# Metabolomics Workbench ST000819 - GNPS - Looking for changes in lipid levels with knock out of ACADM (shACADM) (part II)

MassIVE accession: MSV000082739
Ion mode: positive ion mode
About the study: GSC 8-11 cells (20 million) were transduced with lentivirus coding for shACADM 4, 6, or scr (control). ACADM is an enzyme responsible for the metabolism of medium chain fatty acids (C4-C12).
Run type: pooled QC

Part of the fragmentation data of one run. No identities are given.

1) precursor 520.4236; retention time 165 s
184.072 13
223.168 7
239.161 31
240.164 19
251.200 13
279.231 15
304.230 7
467.388 17
485.398 15
503.407 100

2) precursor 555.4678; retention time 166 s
59.064 17
89.060 1
328.189 1
420.181 2
421.185 2
495.330 1
497.282 2
506.407 1
537.471 3
555.472 100

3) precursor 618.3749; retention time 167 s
88.079 2
88.114 31
119.084 2
337.236 3
338.235 2
339.250 2
340.254 2
397.199 1
531.270 13
618.371 100

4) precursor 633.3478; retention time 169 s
59.063 23
102.129 3
103.087 4
219.151 1
353.200 4
355.215 2
498.150 1
534.280 1
616.174 3
633.343 100

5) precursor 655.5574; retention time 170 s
59.064 13
337.025 1
394.092 1
525.174 1
526.184 4
581.239 3
582.244 19
637.305 1
638.307 63
655.559 100

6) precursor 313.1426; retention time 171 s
91.055 75
149.021 100
205.083 38
212.132 5
239.068 7
269.021 4
277.210 5
278.222 15
296.228 29
313.144 70

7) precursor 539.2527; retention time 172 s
107.051 3
131.085 3
159.080 19
175.013 6
231.076 5
253.121 5
483.193 12
504.407 3
522.421 3
539.253 100

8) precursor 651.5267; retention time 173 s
59.063 9
184.075 3
352.176 4
370.186 4
371.179 3
591.420 17
593.476 12
595.267 5
634.497 3
651.528 100

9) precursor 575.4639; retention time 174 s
271.203 4
279.110 7
321.025 7
335.177 13
377.090 14
433.150 97
433.333 4
539.446 7
557.459 31
575.465 100

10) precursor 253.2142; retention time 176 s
57.073 20
59.066 15
109.095 28
169.106 22
169.125 17
170.123 53
217.191 20
235.159 15
236.173 49
253.213 100

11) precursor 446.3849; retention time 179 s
59.065 23
60.067 6
281.243 8
299.260 6
365.305 6
411.367 5
428.365 7
429.300 5
429.392 4
446.385 100

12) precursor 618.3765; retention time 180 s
88.077 4
88.114 26
161.133 2
184.070 1
337.233 4
338.233 3
435.169 3
531.276 13
573.318 6
618.371 100

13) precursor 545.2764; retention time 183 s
183.043 12
184.075 8
229.004 27
273.180 10
273.191 10
321.241 11
379.107 10
435.165 100
527.412 12
527.476 17

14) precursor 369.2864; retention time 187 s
59.065 1
127.109 1
324.326 16
352.190 1
352.338 2
369.287 100

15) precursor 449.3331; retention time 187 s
59.064 16
104.995 8
315.228 5
367.282 100
389.260 32
389.309 2
407.264 3
414.342 2
431.365 2
432.351 1

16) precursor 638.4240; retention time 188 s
59.063 16
518.358 2
567.474 1
578.163 1
581.251 1
582.240 7
585.435 2
621.308 8
621.502 1
638.421 100

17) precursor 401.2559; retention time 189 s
59.063 6
91.069 6
249.229 4
323.227 100
341.085 5
341.218 6
343.192 6
383.251 37
384.317 7
384.348 4

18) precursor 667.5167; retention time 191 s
309.209 17
323.224 26
327.213 1
341.236 1
383.245 5
607.421 1
607.496 29
625.503 1
665.364 1
667.516 100

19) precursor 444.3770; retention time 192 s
59.064 45
309.211 4
310.213 13
323.226 15
324.226 60
342.240 2
384.248 15
384.286 2
409.366 2
444.377 100

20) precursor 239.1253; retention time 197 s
59.056 12
84.083 11
95.087 14
105.033 39
152.076 14
155.046 12
163.072 100
197.093 37
221.079 10
222.157 10

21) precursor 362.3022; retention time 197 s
85.106 4
109.103 5
253.255 17
327.251 20
327.288 100
345.166 4
345.200 4
345.252 12
345.299 70
362.303 80

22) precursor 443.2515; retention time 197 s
59.064 3
88.115 2
309.210 12
323.222 45
341.250 2
383.221 2
383.251 14
394.326 2
426.233 4
443.254 100

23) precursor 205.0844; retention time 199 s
82.074 66
118.090 56
124.088 43
127.956 24
145.048 33
152.077 30
160.950 27
170.088 55
186.996 59
188.099 100

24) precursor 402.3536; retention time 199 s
88.115 3
111.043 3
129.053 4
174.148 17
269.250 11
367.315 9
385.298 3
385.329 13
385.350 4
402.356 100

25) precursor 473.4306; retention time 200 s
59.063 54
88.113 57
313.267 6
353.239 9
413.267 100
414.275 7
441.336 6
456.351 6
456.409 7
473.426 60

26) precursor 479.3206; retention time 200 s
59.064 23
88.078 4
88.113 100
89.117 23
282.042 3
443.367 4
443.387 4
461.369 3
461.389 12
479.325 65

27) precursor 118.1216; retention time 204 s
58.069 22
59.053 2
59.075 5
72.082 17
74.065 4
76.078 3
86.099 100
100.114 7
101.122 14
118.124 88

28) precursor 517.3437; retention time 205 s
127.071 1
247.124 1
291.125 2
397.259 3
455.343 12
457.278 8
457.331 8
473.354 16
482.335 3
517.351 100

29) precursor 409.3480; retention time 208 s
149.023 89
150.025 43
167.033 15
168.037 9
279.158 5
280.161 11
349.244 5
391.359 5
392.286 100
409.347 97

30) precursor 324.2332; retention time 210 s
112.077 20
123.119 4
146.063 12
264.267 6
265.193 2
279.093 5
294.278 6
307.192 4
307.229 6
324.236 100

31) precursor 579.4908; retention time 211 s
59.064 10
184.070 9
302.221 8
419.348 6
477.383 9
525.471 15
543.481 15
561.480 93
562.369 6
579.499 100

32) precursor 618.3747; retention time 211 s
88.086 1
88.114 27
163.113 1
391.285 2
441.309 5
496.234 2
531.274 4
558.380 7
601.490 5
618.380 100

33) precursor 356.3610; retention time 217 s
59.064 100
88.114 31
177.087 11
227.128 26
249.185 14
321.286 19
339.193 19
339.227 16
339.323 79
356.363 85

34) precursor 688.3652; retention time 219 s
105.072 11
285.168 25
411.203 14
431.228 29
503.310 10
551.288 42
626.245 9
671.333 26
671.358 13
688.364 100

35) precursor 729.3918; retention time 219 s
59.063 3
563.201 1
669.349 9
669.477 1
693.319 3
729.397 100

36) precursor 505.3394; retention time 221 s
59.064 17
133.063 2
193.046 3
237.075 2
384.973 3
445.328 4
447.372 3
470.340 3
496.877 2
505.337 100

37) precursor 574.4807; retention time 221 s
135.115 4
277.217 23
279.233 17
301.214 5
451.356 3
473.367 5
487.377 4
521.432 9
539.445 20
557.452 100

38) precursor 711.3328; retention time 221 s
59.065 7
321.193 3
547.145 1
591.354 4
615.180 2
651.262 4
651.349 1
693.539 4
694.362 5
711.328 100

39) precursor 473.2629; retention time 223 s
59.063 23
59.083 3
88.120 2
103.087 2
249.188 3
301.141 4
316.174 4
413.271 45
415.272 5
473.262 100

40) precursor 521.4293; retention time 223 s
59.063 21
97.076 1
440.334 1
461.302 2
475.441 2
486.410 1
504.290 2
504.313 2
521.429 100

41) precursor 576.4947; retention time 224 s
137.134 2
261.221 3
279.231 37
305.249 4
375.319 2
461.358 2
523.444 8
541.452 16
559.470 88
576.489 100

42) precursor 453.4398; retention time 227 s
59.064 39
118.122 9
239.148 11
240.151 8
418.374 27
435.381 8
435.414 7
436.339 8
436.378 37
453.438 100

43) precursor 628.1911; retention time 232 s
223.062 23
266.997 15
281.050 16
341.017 15
355.068 85
371.100 100
429.088 13
445.117 27
593.155 9
628.189 86

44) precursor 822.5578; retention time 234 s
184.072 18
639.487 1
763.490 1
804.550 90
822.557 100

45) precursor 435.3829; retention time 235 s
88.114 4
184.067 3
311.289 3
312.300 7
389.339 3
399.358 3
417.370 21
418.338 4
418.361 5
435.379 100

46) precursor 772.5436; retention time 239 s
184.071 17
414.267 1
631.495 1
754.529 73
755.588 2
772.540 100

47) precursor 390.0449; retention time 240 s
311.297 61
331.989 30
341.308 60
349.061 53
355.065 23
355.225 100
355.253 68
355.276 81
373.216 67
373.297 71

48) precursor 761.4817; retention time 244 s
179.106 4
203.142 1
219.174 82
632.328 2
688.393 3
743.541 1
744.455 11
761.481 100

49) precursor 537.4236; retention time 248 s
59.064 16
281.052 2
337.202 3
375.279 4
477.323 3
479.369 5
501.445 2
519.458 2
520.130 2
537.424 100

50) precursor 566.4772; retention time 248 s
88.113 20
165.094 3
176.126 3
369.352 56
479.360 3
479.377 4
531.438 4
549.433 3
549.458 5
566.477 100

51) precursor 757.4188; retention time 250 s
59.064 2
184.072 3
413.274 3
414.260 2
598.487 6
653.390 2
697.245 3
739.512 12
739.551 4
757.425 100

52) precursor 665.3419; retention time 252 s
119.086 10
133.064 8
237.162 17
279.124 6
307.114 4
411.178 7
429.184 6
441.189 6
603.433 5
665.344 100

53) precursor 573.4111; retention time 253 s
59.065 9
186.153 2
295.218 4
301.225 5
321.247 5
493.253 1
513.231 7
520.472 2
555.447 2
573.411 100

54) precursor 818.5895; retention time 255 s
184.072 10
635.463 4
759.453 8
800.574 16
818.581 100

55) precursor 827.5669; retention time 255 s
184.073 28
185.076 6
436.331 5
437.196 12
669.497 10
767.454 10
767.480 7
791.552 6
791.581 7
809.581 100

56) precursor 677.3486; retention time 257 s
59.064 8
101.109 5
184.074 7
579.535 4
616.153 6
617.175 71
617.403 6
617.436 25
641.437 5
677.345 100

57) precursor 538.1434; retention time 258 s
207.031 38
223.063 100
225.046 8
281.050 73
297.076 11
299.059 18
397.363 11
503.093 7
520.372 10
521.114 44

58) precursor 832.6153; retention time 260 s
184.073 16
756.551 100
772.546 1
773.468 2
774.560 86
800.565 1
804.539 1
814.529 2
814.566 3
814.592 3

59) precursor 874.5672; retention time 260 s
184.072 7
483.342 1
484.344 3
534.285 2
753.443 1
812.513 12
814.541 1
816.553 2
856.573 13
874.563 100

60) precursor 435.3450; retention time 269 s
153.055 7
309.206 6
323.221 5
351.253 5
365.265 4
379.280 5
417.328 6
417.396 5
418.161 85
435.344 100

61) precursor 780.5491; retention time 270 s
184.073 14
211.145 1
313.264 1
365.238 1
597.503 1
621.482 20
695.512 1
721.508 1
762.506 44
780.546 100

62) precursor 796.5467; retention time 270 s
86.098 1
184.073 10
459.380 2
494.312 1
613.474 4
737.466 6
737.510 1
778.532 30
794.017 1
796.539 100

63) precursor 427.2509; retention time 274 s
88.118 4
164.985 6
178.999 11
194.992 6
247.063 10
261.078 5
329.130 5
392.351 6
410.404 3
427.249 100

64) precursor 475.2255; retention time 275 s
147.020 7
165.029 6
228.999 5
361.102 6
362.091 5
363.111 6
417.159 13
418.161 30
419.162 100
475.224 65

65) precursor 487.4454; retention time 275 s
59.063 29
88.109 6
88.116 3
97.077 23
469.370 65
487.445 100

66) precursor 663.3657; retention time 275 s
184.072 72
185.076 35
186.077 25
453.139 6
495.267 9
509.181 15
621.308 12
628.445 16
643.292 21
663.359 100

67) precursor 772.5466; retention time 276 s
152.107 1
184.073 12
431.391 1
621.295 1
621.315 1
643.286 1
712.414 1
754.536 16
770.074 1
772.543 100

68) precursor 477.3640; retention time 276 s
215.141 11
223.051 17
243.169 5
271.205 18
279.115 24
305.035 15
335.176 51
361.093 32
417.157 100
477.365 14

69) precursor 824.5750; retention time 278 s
184.073 20
621.308 2
806.564 100
824.572 68

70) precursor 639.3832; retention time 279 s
335.176 9
336.180 11
453.120 8
454.124 10
509.181 16
510.185 24
565.245 11
566.246 34
621.307 7
622.308 100

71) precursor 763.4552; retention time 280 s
142.134 2
143.118 11
143.154 100
184.072 2
621.308 2
622.299 2
622.488 3
643.284 3
703.296 21
763.448 67

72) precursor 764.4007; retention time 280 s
102.091 6
143.154 37
144.158 9
509.183 12
565.250 10
621.305 100
623.502 9
663.309 15
704.301 14
746.507 11

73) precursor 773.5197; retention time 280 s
153.136 25
184.073 62
191.145 23
219.174 100
621.312 17
622.306 35
639.319 15
639.334 9
755.547 21
756.456 12

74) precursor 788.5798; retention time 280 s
168.120 1
184.072 19
621.305 5
638.336 2
643.275 2
647.496 2
770.564 100
788.574 67

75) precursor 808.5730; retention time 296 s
184.072 17
568.338 1
625.519 1
649.519 2
749.497 1
749.513 1
790.570 59
808.581 100

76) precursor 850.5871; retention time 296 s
184.072 15
508.465 1
573.485 2
832.581 100
850.591 76

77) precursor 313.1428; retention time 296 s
59.062 2
91.056 51
149.022 100
205.085 26
212.093 7
278.219 7
295.187 7
296.182 5
296.227 15
313.140 41

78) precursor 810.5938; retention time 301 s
184.073 24
185.077 1
701.489 1
750.461 4
751.478 1
752.516 45
774.492 1
792.585 77
810.593 100

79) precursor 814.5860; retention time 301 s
184.072 13
520.513 2
682.558 14
697.502 2
697.532 5
698.524 3
780.525 8
784.503 2
796.577 76
814.582 100

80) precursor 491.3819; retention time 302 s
59.064 35
100.116 5
101.110 3
101.120 3
357.296 5
421.165 2
473.360 1
473.424 2
474.301 3
491.383 100

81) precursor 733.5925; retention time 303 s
184.073 26
282.278 1
657.527 1
675.539 100
733.592 18

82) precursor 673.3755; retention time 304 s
59.062 3
184.073 29
337.265 12
338.275 11
522.368 8
638.480 18
656.451 41
673.366 100

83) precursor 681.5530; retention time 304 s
468.469 1
474.472 1
492.473 1
498.483 13
509.174 1
621.304 3
622.472 30
639.315 2
664.455 1
681.548 100

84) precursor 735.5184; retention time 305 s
184.073 16
185.074 6
552.473 4
638.449 5
676.470 5
676.546 15
677.547 100
697.534 7
705.509 4
735.528 51

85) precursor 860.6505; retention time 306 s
184.072 11
577.515 2
782.058 1
784.581 100
801.516 2
802.593 77
842.587 1
842.616 1
843.514 1

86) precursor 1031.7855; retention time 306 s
104.107 14
411.380 29
694.499 12
697.531 100
701.455 25
784.581 40
1001.898 60

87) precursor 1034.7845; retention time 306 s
413.263 24
638.446 27
644.303 42
697.519 82
697.552 32
698.522 17
820.566 27
846.573 19
848.558 28
1034.771 100

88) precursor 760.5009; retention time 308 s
59.064 17
184.073 60
185.076 6
601.515 58
619.467 5
700.487 24
701.556 9
702.559 100
742.535 75
743.532 10

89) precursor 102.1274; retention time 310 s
57.075 1
58.069 13
59.897 1
60.048 55
60.085 20
61.069 2
72.082 2
74.099 8
84.084 2
102.130 100

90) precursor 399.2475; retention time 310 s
59.063 12
199.077 22
299.163 17
338.964 14
338.972 10
361.255 9
370.256 35
381.311 9
382.376 8
399.246 100

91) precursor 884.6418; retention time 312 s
184.073 10
724.539 2
808.579 100
822.504 1
826.591 56
884.639 39

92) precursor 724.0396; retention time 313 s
146.981 3
500.478 3
501.480 2
518.489 2
540.473 77
541.475 52
664.463 100
665.466 81
724.038 22

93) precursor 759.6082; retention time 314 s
184.073 23
683.544 1
701.555 100
759.607 19

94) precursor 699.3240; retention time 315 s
184.076 44
516.448 33
516.485 18
601.498 45
640.461 98
640.494 39
664.487 16
664.517 21
682.392 100
682.486 16

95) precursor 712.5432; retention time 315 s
59.064 2
184.071 31
500.480 3
540.475 16
653.457 5
664.461 33
665.478 3
683.004 5
695.507 8
701.555 100

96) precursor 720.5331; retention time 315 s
100.113 1
184.072 4
280.267 1
461.790 1
500.480 3
518.490 4
558.507 1
621.343 19
690.991 5
720.531 100

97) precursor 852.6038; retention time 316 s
184.073 16
575.502 40
669.530 1
793.526 2
834.596 85
835.529 7
852.603 100

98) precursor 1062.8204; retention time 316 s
184.072 7
644.339 7
664.464 8
701.555 100
723.532 71
724.507 8
724.547 18
848.542 14
1002.542 7
1004.619 15

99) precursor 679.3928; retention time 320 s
59.064 55
184.074 100
185.077 36
186.078 16
621.343 31

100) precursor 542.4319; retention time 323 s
114.068 32
165.094 2
222.998 2
225.007 2
429.355 3
493.429 1
507.329 11
507.486 4
525.355 3
542.429 100
